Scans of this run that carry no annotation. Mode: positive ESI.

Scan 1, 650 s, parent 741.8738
129.988[23]
200.954[32]
201.951[10]
226.950[100]
227.952[10]
242.929[10]
243.941[12]
263.132[12]
265.962[37]
294.931[16]
336.927[40]
362.924[16]
401.948[14]
402.953[10]
404.911[11]
437.185[10]
468.293[10]
472.902[24]
493.018[11]
503.220[10]
539.394[12]
638.863[10]

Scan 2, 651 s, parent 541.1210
95.082[11]
107.090[11]
129.987[12]
135.001[12]
158.966[32]
159.967[13]
162.936[13]
197.973[12]
200.950[100]
201.957[14]
217.036[11]
226.951[23]
246.114[12]
310.922[14]
314.295[10]
336.810[10]
336.930[11]
361.008[11]
497.345[11]
499.380[10]
502.503[13]
541.120[100]

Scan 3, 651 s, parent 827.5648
158.963[30]
226.951[59]
281.937[17]
294.950[16]
333.939[16]
336.923[21]
376.299[18]
404.922[16]
420.888[56]
421.903[23]
422.897[18]
430.911[31]
470.229[17]
472.904[18]
484.956[17]
488.879[25]
566.878[28]
592.420[16]
605.933[24]
673.863[16]
815.959[17]
827.561[100]

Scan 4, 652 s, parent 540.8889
119.081[14]
125.041[12]
129.988[39]
134.104[14]
135.002[14]
158.962[32]
176.967[12]
200.951[100]
226.951[39]
242.922[20]
265.136[13]
265.963[23]
295.073[18]
298.922[15]
311.219[15]
333.961[19]
336.917[25]
470.951[13]
475.436[14]
535.852[13]
538.430[14]
538.481[12]

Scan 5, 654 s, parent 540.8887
129.985[16]
132.981[11]
134.999[12]
146.026[17]
158.962[31]
197.965[14]
200.952[100]
202.958[16]
226.951[28]
227.954[13]
252.873[11]
265.955[17]
270.975[15]
310.928[10]
317.922[11]
429.212[11]
471.387[12]
481.295[12]
497.332[11]
500.394[12]
538.611[14]
539.002[15]

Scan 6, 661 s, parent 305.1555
289.166[14]
290.172[23]
303.142[16]
305.155[100]

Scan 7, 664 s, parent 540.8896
150.056[10]
158.968[15]
173.074[15]
197.977[11]
200.950[100]
223.149[14]
226.953[14]
227.967[13]
244.983[16]
260.241[11]
265.965[46]
266.961[12]
268.955[14]
294.937[10]
317.902[14]
336.930[38]
403.068[11]
441.288[11]
472.902[11]
538.390[11]
539.254[13]
539.356[11]

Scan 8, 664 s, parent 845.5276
159.971[18]
205.017[18]
226.949[100]
265.958[16]
266.253[18]
362.827[23]
362.922[72]
378.894[17]
397.215[17]
401.934[19]
427.287[18]
430.911[22]
447.908[17]
506.958[20]
568.905[18]
572.866[17]
583.886[17]
776.504[17]
777.555[61]
778.385[16]
778.565[28]
780.580[20]

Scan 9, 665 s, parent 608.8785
106.952[17]
111.003[13]
129.984[30]
158.963[20]
200.953[100]
201.960[10]
226.948[46]
227.949[10]
265.962[20]
265.998[13]
266.988[11]
270.980[14]
333.261[12]
336.931[23]
366.895[13]
371.864[10]
378.914[10]
379.909[12]
405.931[11]
430.906[17]
453.247[14]
606.403[11]

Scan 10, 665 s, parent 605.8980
129.991[19]
150.132[15]
158.960[30]
192.997[21]
197.971[21]
200.952[96]
203.110[16]
226.950[96]
242.926[15]
265.961[100]
289.248[18]
313.278[22]
324.215[17]
343.146[16]
352.896[21]
362.925[16]
369.209[17]
379.913[15]
404.913[16]
447.907[23]
557.491[18]
603.505[15]

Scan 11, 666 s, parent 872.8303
158.962[17]
218.921[14]
226.952[100]
294.947[13]
311.008[15]
336.938[17]
362.926[43]
430.917[38]
475.318[14]
498.906[20]
537.922[16]
566.902[27]
568.903[16]
598.857[13]
605.885[13]
634.879[16]
636.888[20]
669.862[13]
673.896[17]
702.866[17]
737.546[14]
870.530[14]

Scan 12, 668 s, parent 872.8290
158.968[15]
226.952[100]
227.947[12]
265.965[14]
294.935[15]
325.963[13]
338.269[12]
362.927[27]
430.914[40]
498.911[15]
566.901[19]
572.488[13]
598.997[13]
634.897[16]
651.863[12]
702.878[21]
739.497[13]
770.849[22]
787.823[12]
804.580[13]
838.856[17]
869.752[12]

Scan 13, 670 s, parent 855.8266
158.964[21]
209.075[18]
226.948[100]
275.124[17]
311.932[18]
378.905[27]
397.875[21]
430.908[53]
446.895[27]
447.906[43]
469.918[19]
498.910[24]
514.909[19]
515.901[21]
571.469[16]
605.889[32]
608.866[17]
663.853[18]
770.883[17]
783.817[17]
785.829[19]
853.744[17]

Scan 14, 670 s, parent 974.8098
158.963[30]
197.972[11]
226.951[59]
362.929[74]
430.915[100]
431.915[17]
437.102[11]
469.952[11]
498.901[51]
499.898[13]
501.886[12]
526.466[13]
566.895[61]
634.880[28]
634.956[13]
637.476[12]
700.859[11]
702.867[38]
770.855[12]
812.870[12]
837.478[21]
907.846[16]

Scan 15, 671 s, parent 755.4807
150.128[16]
198.984[17]
226.950[70]
227.951[17]
242.926[18]
265.956[32]
336.924[13]
336.938[12]
350.940[14]
362.929[20]
363.941[13]
393.319[13]
430.917[19]
469.918[12]
470.924[13]
484.977[14]
498.902[24]
541.907[13]
687.498[100]
688.503[79]
688.765[14]
753.534[15]

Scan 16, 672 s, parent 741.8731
158.964[25]
200.952[53]
201.962[16]
226.950[91]
265.963[100]
266.967[15]
267.124[15]
267.968[15]
268.931[15]
333.953[17]
336.927[96]
362.925[35]
401.940[26]
404.915[40]
430.916[28]
435.256[20]
460.410[22]
481.743[19]
488.907[15]
509.220[15]
540.870[15]
562.587[18]

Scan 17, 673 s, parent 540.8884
129.986[27]
132.964[9]
135.003[10]
161.137[11]
200.951[64]
208.204[10]
221.977[12]
226.952[41]
228.226[11]
242.917[10]
243.942[10]
250.255[12]
252.264[16]
254.273[9]
254.311[12]
263.135[9]
264.268[100]
265.271[40]
265.965[11]
282.277[10]
499.251[10]
538.559[13]

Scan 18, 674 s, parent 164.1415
107.083[6]
108.074[8]
115.056[7]
118.066[5]
120.081[16]
121.089[5]
122.096[8]
132.080[8]
133.089[7]
133.829[8]
134.096[61]
134.120[8]
135.103[100]
136.027[6]
136.107[8]
146.095[7]
147.095[7]
148.111[16]
149.047[5]
149.116[17]
150.118[9]
164.141[22]

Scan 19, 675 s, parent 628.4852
158.958[8]
200.962[10]
216.918[16]
218.922[8]
226.952[49]
227.953[10]
256.959[7]
257.144[8]
294.957[7]
311.936[9]
349.923[8]
357.143[7]
362.913[8]
362.937[8]
422.887[9]
423.292[9]
434.910[8]
472.196[7]
560.507[100]
561.387[7]
561.508[33]
562.507[14]

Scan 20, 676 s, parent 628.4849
158.964[41]
193.119[17]
216.919[16]
218.919[17]
226.949[57]
279.981[15]
284.952[14]
352.911[14]
353.094[14]
364.201[15]
415.072[18]
420.886[19]
425.241[17]
440.316[17]
449.117[18]
472.903[14]
489.171[16]
560.498[100]
560.569[16]
561.507[43]
562.501[19]
625.393[15]

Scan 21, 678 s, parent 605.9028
124.073[16]
129.988[27]
158.965[13]
159.121[14]
189.046[13]
193.114[23]
197.968[16]
200.951[100]
226.948[45]
237.109[18]
237.162[17]
265.963[44]
266.967[16]
294.952[12]
311.933[18]
336.924[26]
337.202[15]
379.926[16]
400.155[12]
434.876[13]
536.267[13]
603.494[13]

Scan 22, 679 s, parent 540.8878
129.990[18]
158.963[15]
184.171[14]
198.966[21]
200.950[100]
201.953[14]
221.975[13]
227.954[17]
260.933[16]
264.269[25]
265.960[79]
270.974[15]
271.112[14]
282.275[14]
336.923[22]
337.920[17]
378.937[15]
430.907[17]
478.917[17]
520.497[15]
520.517[15]
520.530[20]

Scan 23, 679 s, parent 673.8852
129.987[18]
158.962[34]
161.019[22]
200.952[46]
226.906[17]
226.948[100]
226.981[20]
263.974[16]
265.961[63]
268.934[17]
302.206[18]
312.899[16]
336.924[16]
362.925[32]
401.956[18]
402.906[16]
407.308[18]
420.879[16]
430.894[16]
455.316[17]
469.918[18]
524.883[16]

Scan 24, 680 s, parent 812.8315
150.126[100]
150.155[18]
158.961[27]
226.949[26]
242.912[15]
362.922[32]
371.221[15]
401.934[18]
404.911[22]
430.908[37]
469.927[20]
472.900[44]
502.873[15]
537.911[21]
540.883[33]
598.452[19]
608.871[23]
626.500[20]
634.874[19]
673.882[22]
700.902[16]
701.550[15]

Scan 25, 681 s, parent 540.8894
106.950[10]
129.985[20]
130.999[24]
131.997[15]
134.999[14]
137.133[10]
158.923[10]
158.960[13]
193.046[11]
197.972[10]
200.105[14]
200.954[100]
226.949[24]
264.270[10]
265.962[29]
268.965[11]
298.915[9]
310.918[12]
437.184[12]
464.346[11]
538.404[9]
539.143[14]

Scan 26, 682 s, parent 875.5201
129.990[18]
158.963[37]
226.952[100]
300.883[19]
310.901[16]
333.944[20]
334.926[18]
362.930[43]
401.935[47]
420.883[17]
430.913[69]
469.927[38]
498.892[35]
537.935[26]
566.891[31]
569.318[18]
601.341[16]
659.121[17]
702.850[42]
702.891[18]
704.861[26]
875.519[39]

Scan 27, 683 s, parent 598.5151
90.893[8]
90.974[8]
129.992[8]
158.962[23]
173.080[8]
189.053[8]
200.953[8]
216.927[9]
226.950[100]
227.961[9]
294.938[10]
312.318[9]
343.257[9]
362.930[13]
366.899[7]
397.235[8]
404.915[9]
430.908[10]
471.408[8]
498.895[7]
595.480[9]
598.518[70]

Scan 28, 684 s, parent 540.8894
132.987[15]
158.967[22]
197.970[9]
200.953[100]
202.946[10]
216.930[9]
226.953[13]
227.950[11]
228.952[10]
243.936[11]
244.144[9]
265.964[18]
266.976[11]
268.999[9]
270.980[20]
311.261[8]
336.927[34]
337.932[10]
447.904[9]
499.389[10]
503.436[11]
538.431[10]

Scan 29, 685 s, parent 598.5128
129.986[7]
146.998[10]
158.965[32]
200.958[15]
226.952[100]
226.988[7]
227.953[9]
265.959[7]
270.978[11]
277.188[7]
283.265[7]
311.299[7]
328.898[7]
334.215[8]
340.360[7]
352.897[7]
362.930[19]
420.895[7]
430.908[8]
437.199[7]
596.327[8]
596.607[13]

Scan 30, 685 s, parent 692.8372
129.985[15]
200.955[28]
216.924[41]
217.951[19]
226.950[100]
242.924[18]
244.922[15]
253.109[21]
310.100[16]
335.001[17]
336.929[28]
337.936[15]
352.903[26]
354.912[15]
362.930[72]
404.923[18]
430.905[15]
472.908[18]
494.575[16]
610.848[15]
625.480[15]
689.515[15]

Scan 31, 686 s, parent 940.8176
226.950[100]
242.930[17]
256.962[15]
362.927[89]
363.934[15]
397.186[22]
404.922[15]
430.921[36]
498.894[20]
514.878[20]
566.881[16]
566.912[25]
573.475[17]
634.891[29]
702.857[19]
736.838[16]
770.834[15]
770.877[16]
838.880[26]
871.832[16]
872.849[20]
926.338[17]

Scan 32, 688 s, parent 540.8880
129.983[21]
158.962[15]
200.952[100]
226.953[78]
242.927[14]
243.091[17]
243.942[28]
265.958[28]
267.959[15]
276.232[15]
311.152[16]
336.926[47]
337.154[16]
362.937[16]
426.944[15]
430.677[13]
469.928[22]
472.978[17]
475.449[17]
511.911[14]
522.520[21]
538.334[14]

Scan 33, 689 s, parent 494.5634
129.986[59]
158.966[43]
226.952[100]
245.901[52]
270.310[18]
290.102[53]
312.959[38]
352.916[34]
359.157[65]
418.494[63]
432.273[32]
433.300[38]
434.361[30]
490.785[21]
491.548[16]
491.928[25]
492.979[16]

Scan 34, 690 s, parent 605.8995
129.985[26]
150.127[15]
158.961[19]
164.078[12]
174.933[12]
197.972[11]
200.951[100]
221.968[13]
226.950[76]
227.959[12]
242.925[21]
264.934[11]
265.960[52]
267.971[13]
298.906[11]
305.181[14]
329.168[12]
336.931[18]
363.936[11]
524.869[11]
603.408[11]
604.347[11]

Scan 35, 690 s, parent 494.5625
137.057[5]
149.015[6]
158.966[9]
195.049[3]
216.932[4]
221.159[4]
222.125[4]
224.949[4]
226.954[10]
227.962[5]
242.278[5]
242.929[4]
270.312[4]
279.193[4]
313.180[4]
439.285[5]
459.254[4]
471.524[5]
479.179[4]
487.536[4]
492.452[5]
494.569[100]

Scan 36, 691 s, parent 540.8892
121.101[12]
129.987[15]
134.022[15]
158.962[24]
159.966[11]
176.939[15]
200.952[100]
202.963[11]
203.959[9]
226.955[41]
231.061[12]
265.964[13]
273.184[16]
275.986[9]
305.288[16]
336.919[9]
465.275[18]
498.384[10]
505.325[11]
519.049[9]
538.540[11]
539.339[10]

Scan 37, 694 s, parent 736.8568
150.125[11]
158.964[20]
173.080[9]
218.928[15]
226.951[100]
265.962[10]
294.940[11]
362.925[59]
369.195[10]
394.265[9]
396.909[12]
420.892[9]
430.918[58]
431.000[10]
455.399[12]
498.909[24]
499.901[10]
566.895[10]
598.833[9]
607.259[9]
634.882[20]
647.902[10]

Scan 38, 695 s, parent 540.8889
90.975[9]
107.964[8]
109.025[11]
129.983[11]
130.989[10]
132.985[11]
145.101[13]
158.964[26]
181.005[11]
197.974[9]
200.953[100]
226.950[11]
227.101[12]
227.954[12]
242.936[8]
244.919[9]
255.942[8]
265.989[11]
270.978[16]
320.899[9]
336.924[11]
537.609[11]

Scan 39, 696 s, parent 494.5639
90.977[12]
158.964[11]
162.943[13]
172.973[16]
199.151[20]
226.954[25]
234.179[11]
242.290[19]
270.312[12]
275.168[15]
294.137[16]
301.224[13]
304.268[16]
335.224[14]
336.921[14]
362.932[11]
381.153[11]
407.137[15]
427.298[14]
447.160[14]
449.267[12]
494.571[100]

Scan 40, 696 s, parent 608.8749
122.926[17]
158.966[17]
200.952[58]
201.957[23]
226.952[59]
265.956[30]
267.969[21]
270.984[33]
294.933[18]
294.991[20]
333.950[15]
336.930[100]
337.936[52]
362.929[18]
378.911[15]
390.339[18]
404.922[22]
472.912[26]
473.898[31]
474.962[16]
606.411[16]
606.546[18]

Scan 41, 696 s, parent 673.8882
134.038[14]
158.964[26]
200.955[42]
226.953[100]
265.961[34]
266.970[14]
267.318[13]
294.932[15]
299.917[16]
333.958[21]
336.932[33]
362.921[14]
378.907[13]
430.924[18]
440.941[14]
447.918[16]
448.988[14]
472.926[15]
514.920[14]
592.859[15]
606.552[18]
639.516[15]

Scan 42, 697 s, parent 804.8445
158.965[12]
226.952[100]
227.950[12]
326.042[11]
336.941[12]
362.931[44]
395.973[11]
430.919[46]
431.923[14]
448.881[13]
458.947[11]
461.907[15]
494.562[13]
498.901[34]
566.893[27]
634.877[29]
666.019[14]
669.511[11]
739.574[12]
740.543[13]
771.961[13]
775.843[13]

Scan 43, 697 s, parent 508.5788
139.113[5]
158.963[5]
200.954[6]
223.093[6]
226.953[4]
230.922[4]
246.907[5]
257.296[4]
279.153[4]
311.057[7]
351.056[4]
351.186[5]
363.166[4]
378.925[5]
399.251[5]
405.915[5]
406.890[7]
441.386[7]
446.271[4]
502.186[4]
506.342[4]
508.583[100]

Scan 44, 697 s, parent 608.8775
153.055[16]
200.953[84]
226.952[100]
243.947[20]
265.960[43]
270.973[19]
304.983[16]
307.979[16]
336.927[97]
362.927[27]
371.761[16]
379.904[17]
401.950[18]
402.956[16]
404.915[45]
406.910[17]
472.896[29]
566.892[21]
570.533[18]
606.365[17]
606.534[28]
606.899[16]

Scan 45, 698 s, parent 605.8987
128.958[9]
129.989[24]
132.989[17]
158.962[32]
176.969[10]
181.085[15]
200.952[100]
226.953[88]
228.957[9]
265.964[69]
266.962[19]
324.248[12]
336.924[22]
363.253[10]
378.921[11]
395.256[10]
573.350[10]
574.423[10]
586.564[12]
603.597[11]
604.272[9]
604.392[9]

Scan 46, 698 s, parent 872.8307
158.961[14]
226.947[100]
226.976[19]
227.951[19]
294.934[14]
301.211[14]
333.943[13]
362.929[69]
430.911[47]
498.904[22]
531.196[15]
563.638[15]
566.885[39]
598.828[14]
634.902[29]
666.817[16]
699.771[14]
702.866[21]
747.851[16]
770.840[39]
869.483[16]
869.759[14]

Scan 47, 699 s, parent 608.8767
129.983[11]
158.965[12]
175.947[12]
200.950[100]
226.950[65]
259.137[11]
265.263[12]
265.958[33]
268.854[12]
268.942[11]
270.976[12]
299.063[12]
300.066[13]
310.922[11]
311.160[11]
337.919[14]
365.264[14]
387.212[14]
499.372[11]
541.465[11]
606.534[20]
606.886[15]

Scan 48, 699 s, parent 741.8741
129.988[29]
132.986[15]
150.129[22]
158.961[30]
200.953[32]
226.950[69]
265.962[100]
268.945[16]
336.928[40]
401.928[23]
402.927[15]
404.913[34]
409.262[15]
418.923[16]
430.913[25]
469.921[16]
572.975[20]
604.525[20]
606.541[19]
606.587[15]
676.488[17]
739.515[45]

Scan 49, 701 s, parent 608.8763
107.964[13]
129.984[13]
158.959[24]
197.971[15]
200.947[100]
201.956[13]
226.947[32]
228.951[12]
243.937[12]
265.965[12]
304.196[12]
311.929[24]
321.300[18]
336.921[37]
361.156[11]
378.922[13]
404.917[13]
430.922[12]
441.952[12]
543.141[15]
544.422[12]
606.448[12]

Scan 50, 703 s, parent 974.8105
158.961[34]
221.964[10]
226.946[85]
258.100[10]
294.931[16]
326.133[11]
354.091[10]
362.919[33]
363.917[11]
430.863[12]
430.910[100]
432.916[10]
498.894[83]
499.944[10]
537.902[9]
566.883[48]
568.871[18]
634.862[23]
635.876[26]
702.860[18]
770.841[16]
838.824[10]

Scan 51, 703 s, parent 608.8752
107.964[13]
125.131[15]
158.956[22]
197.976[14]
198.978[12]
200.946[100]
201.958[12]
226.949[33]
228.956[11]
239.959[12]
242.941[11]
265.959[25]
270.965[12]
284.121[14]
293.145[12]
336.919[39]
362.916[10]
363.926[11]
368.129[14]
420.271[11]
430.830[11]
470.246[11]

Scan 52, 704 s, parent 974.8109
129.982[9]
158.959[30]
216.932[12]
226.946[87]
227.944[25]
266.948[10]
362.923[49]
377.990[10]
419.318[10]
430.908[100]
431.918[13]
432.909[14]
498.896[62]
499.911[10]
566.882[65]
567.000[10]
567.889[13]
574.518[10]
634.877[43]
702.858[28]
770.830[17]
779.565[10]

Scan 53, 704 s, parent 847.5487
158.963[13]
226.947[39]
362.930[9]
401.925[9]
404.907[9]
437.133[10]
437.880[9]
514.887[8]
575.535[13]
583.853[8]
651.874[9]
702.852[8]
711.797[8]
778.600[8]
779.265[8]
779.556[100]
780.557[71]
781.427[9]
781.552[23]
781.889[10]
782.580[8]
802.535[9]

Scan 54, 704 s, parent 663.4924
129.991[16]
158.961[11]
174.928[10]
176.109[14]
218.912[10]
226.951[26]
256.014[10]
265.957[10]
268.955[11]
289.325[10]
327.044[11]
351.219[20]
352.234[11]
352.896[11]
354.871[10]
399.141[11]
401.945[11]
420.909[15]
447.000[10]
488.949[13]
571.845[10]
663.489[100]

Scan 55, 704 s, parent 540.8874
106.951[8]
123.041[10]
129.986[11]
130.984[10]
134.998[12]
158.961[36]
174.936[10]
197.966[10]
198.948[12]
199.999[14]
200.949[100]
201.946[18]
216.911[7]
226.947[29]
242.919[11]
265.964[10]
267.069[9]
268.959[7]
339.150[8]
420.860[9]
474.846[7]
538.398[10]

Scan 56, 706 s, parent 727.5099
158.964[10]
200.952[10]
216.915[10]
226.950[24]
241.245[10]
265.959[8]
294.948[9]
353.049[8]
362.926[10]
391.906[8]
477.244[10]
524.971[9]
546.824[9]
571.842[10]
634.837[11]
641.465[12]
645.932[8]
658.507[8]
663.497[11]
685.422[14]
708.569[8]
727.501[100]

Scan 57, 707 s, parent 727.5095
158.963[29]
200.954[23]
226.949[52]
334.942[23]
336.923[16]
352.892[33]
362.931[22]
430.908[23]
472.896[22]
498.898[20]
561.077[17]
574.526[18]
613.859[16]
641.465[17]
643.493[16]
656.528[18]
663.497[17]
685.428[54]
686.434[31]
725.431[17]
725.535[17]
727.512[100]

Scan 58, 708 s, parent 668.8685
117.971[12]
158.922[13]
158.964[47]
210.264[11]
216.921[14]
217.071[12]
226.949[100]
227.947[24]
258.067[12]
297.021[12]
301.217[14]
333.949[11]
362.923[61]
406.934[14]
430.909[40]
431.907[15]
498.904[29]
566.895[18]
570.876[13]
631.355[14]
666.504[12]
667.220[14]

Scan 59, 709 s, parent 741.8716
158.961[18]
197.982[18]
200.947[40]
226.949[97]
264.938[18]
265.959[100]
266.962[29]
268.963[18]
293.093[20]
315.948[16]
334.961[16]
336.918[41]
362.922[44]
375.288[20]
401.944[47]
404.909[57]
469.905[17]
473.038[16]
566.887[16]
575.429[16]
680.523[16]
739.723[17]

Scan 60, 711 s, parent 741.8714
129.991[19]
158.970[35]
197.987[21]
200.959[51]
226.960[100]
227.969[16]
228.959[17]
265.974[59]
266.982[17]
294.942[18]
333.969[20]
335.060[18]
336.945[39]
337.001[18]
362.943[36]
401.193[17]
401.960[34]
404.939[38]
430.930[55]
442.926[22]
498.923[33]
738.688[21]

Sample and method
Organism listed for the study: Scleractinia
Acquired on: maXis
Preparation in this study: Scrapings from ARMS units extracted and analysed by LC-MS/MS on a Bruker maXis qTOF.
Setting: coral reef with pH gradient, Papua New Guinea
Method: maXis qTOF LC-MS
Material: ARMS unit scrapings
Data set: Papua New Guinea pH gradient ARMS
Tags: marine, coral, ARMS
